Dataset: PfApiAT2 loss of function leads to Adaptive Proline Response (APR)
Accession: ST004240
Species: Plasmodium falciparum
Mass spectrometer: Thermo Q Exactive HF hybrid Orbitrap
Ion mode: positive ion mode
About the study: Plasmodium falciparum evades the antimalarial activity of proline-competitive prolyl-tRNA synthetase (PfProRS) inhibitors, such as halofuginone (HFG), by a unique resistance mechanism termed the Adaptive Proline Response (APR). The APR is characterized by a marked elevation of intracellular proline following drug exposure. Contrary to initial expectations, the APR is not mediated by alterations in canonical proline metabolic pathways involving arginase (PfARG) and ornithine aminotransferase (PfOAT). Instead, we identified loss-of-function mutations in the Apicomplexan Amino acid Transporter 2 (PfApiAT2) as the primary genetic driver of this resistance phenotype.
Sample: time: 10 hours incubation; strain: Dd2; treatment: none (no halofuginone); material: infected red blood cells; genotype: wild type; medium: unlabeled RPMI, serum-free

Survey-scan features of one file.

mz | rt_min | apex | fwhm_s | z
757.499 | 14.92 | 3.7e5 | 2 | -
796.894 | 14.92 | 2.5e5 | 1 | -
757.399 | 14.92 | 3.3e5 | 2 | -
757.450 | 14.93 | 3.9e5 | 7 | -
74.096 | 14.93 | 1.3e6 | 2 | -
118.086 | 14.94 | 6.8e5 | 27 | -
797.210 | 14.94 | 3.5e5 | 1 | -
797.263 | 14.94 | 2.9e5 | 2 | -
186.213 | 14.95 | 4.2e5 | 7 | -
74.096 | 14.95 | 1.4e6 | 2 | -
757.350 | 14.95 | 4.6e5 | 2 | -
72.081 | 14.95 | 2.8e5 | 22 | -
757.299 | 14.96 | 3.4e5 | 2 | -
798.260 | 14.96 | 2.6e5 | 2 | -
758.398 | 14.97 | 2.7e5 | 2 | -
129.139 | 14.99 | 8.0e5 | 23 | -
757.250 | 14.99 | 5.8e5 | 2 | -
721.476 | 14.99 | 2.8e5 | 3 | -
187.219 | 14.99 | 2.4e5 | 5 | -
141.958 | 15.00 | 1.3e6 | 5 | -
186.213 | 15.00 | 4.6e5 | 9 | -
721.237 | 15.00 | 3.3e5 | 2 | -
797.209 | 15.01 | 4.0e5 | 3 | -
143.997 | 15.01 | 3.3e5 | 50 | -
796.948 | 15.01 | 3.5e5 | 2 | -
797.051 | 15.01 | 3.0e5 | 3 | -
797.158 | 15.02 | 3.8e5 | 3 | -
757.498 | 15.02 | 3.6e5 | 4 | -
721.285 | 15.02 | 3.0e5 | 2 | -
757.349 | 15.03 | 3.6e5 | 2 | -
215.089 | 15.03 | 3.1e5 | 72 | -
796.893 | 15.05 | 3.4e5 | 4 | -
74.096 | 15.06 | 1.5e6 | 8 | -
129.139 | 15.06 | 8.6e5 | 3 | -
757.149 | 15.06 | 2.8e5 | 3 | -
797.263 | 15.10 | 2.8e5 | 5 | 1
74.096 | 15.10 | 1.5e6 | 2 | -
72.081 | 15.10 | 3.0e5 | 2 | -
214.079 | 15.11 | 4.2e5 | 27 | -
721.286 | 15.12 | 3.3e5 | 1 | -
187.219 | 15.12 | 2.4e5 | 3 | -
74.096 | 15.13 | 1.5e6 | 1 | -
158.154 | 15.14 | 4.1e5 | 55 | -
757.350 | 15.14 | 4.1e5 | 4 | 1
797.000 | 15.14 | 3.5e5 | 3 | -
74.096 | 15.14 | 1.5e6 | 3 | -
72.081 | 15.15 | 2.7e5 | 2 | -
186.214 | 15.16 | 4.8e5 | 5 | -
141.958 | 15.16 | 1.3e6 | 9 | -
129.139 | 15.16 | 9.6e5 | 8 | -
186.213 | 15.16 | 5.3e5 | 15 | -
112.112 | 15.16 | 2.6e5 | 29 | -
757.251 | 15.17 | 3.1e5 | 3 | -
721.429 | 15.17 | 3.4e5 | 3 | -
757.200 | 15.18 | 2.5e5 | 3 | -
72.081 | 15.19 | 2.9e5 | 1 | -
757.299 | 15.19 | 2.6e5 | 2 | -
797.368 | 15.19 | 2.6e5 | 4 | -
757.149 | 15.19 | 2.4e5 | 4 | -
757.499 | 15.20 | 2.9e5 | 2 | -
74.096 | 15.20 | 1.5e6 | 2 | -
72.081 | 15.21 | 3.2e5 | 2 | -
721.334 | 15.23 | 2.4e5 | 2 | -
129.139 | 15.23 | 8.7e5 | 1 | -
757.248 | 15.23 | 3.8e5 | 1 | -
797.212 | 15.23 | 3.7e5 | 2 | -
757.400 | 15.25 | 3.2e5 | 2 | -
757.348 | 15.26 | 2.8e5 | 3 | -
757.098 | 15.27 | 2.5e5 | 2 | -
721.191 | 15.27 | 3.7e5 | 1 | -
74.096 | 15.27 | 1.7e6 | 5 | -
129.139 | 15.27 | 9.0e5 | 1 | -
757.299 | 15.27 | 4.4e5 | 2 | -
797.159 | 15.27 | 3.3e5 | 2 | -
797.474 | 15.28 | 2.9e5 | 2 | -
187.218 | 15.29 | 2.6e5 | 6 | -
215.089 | 15.31 | 2.7e5 | 10 | -
141.958 | 15.31 | 1.3e6 | 2 | 1
129.139 | 15.31 | 9.6e5 | 5 | -
757.450 | 15.32 | 2.7e5 | 5 | 1
797.316 | 15.33 | 2.9e5 | 3 | -
124.087 | 15.33 | 2.9e5 | 59 | -
141.958 | 15.34 | 1.3e6 | 5 | -
186.214 | 15.36 | 4.9e5 | 13 | -
72.081 | 15.36 | 3.0e5 | 1 | -
721.285 | 15.38 | 3.0e5 | 2 | -
129.139 | 15.39 | 9.6e5 | 2 | -
797.053 | 15.39 | 3.6e5 | 3 | -
721.236 | 15.39 | 2.4e5 | 3 | -
797.212 | 15.40 | 3.0e5 | 3 | -
721.382 | 15.40 | 3.0e5 | 2 | -
721.334 | 15.40 | 2.5e5 | 2 | -
131.162 | 15.42 | 5.7e5 | 48 | -
796.998 | 15.42 | 2.8e5 | 1 | -
141.958 | 15.42 | 1.3e6 | 2 | -
757.099 | 15.42 | 3.0e5 | 4 | -
74.096 | 15.43 | 1.8e6 | 9 | -
72.081 | 15.43 | 4.0e5 | 2 | -
721.476 | 15.43 | 2.4e5 | 1 | -
757.448 | 15.44 | 3.1e5 | 1 | -
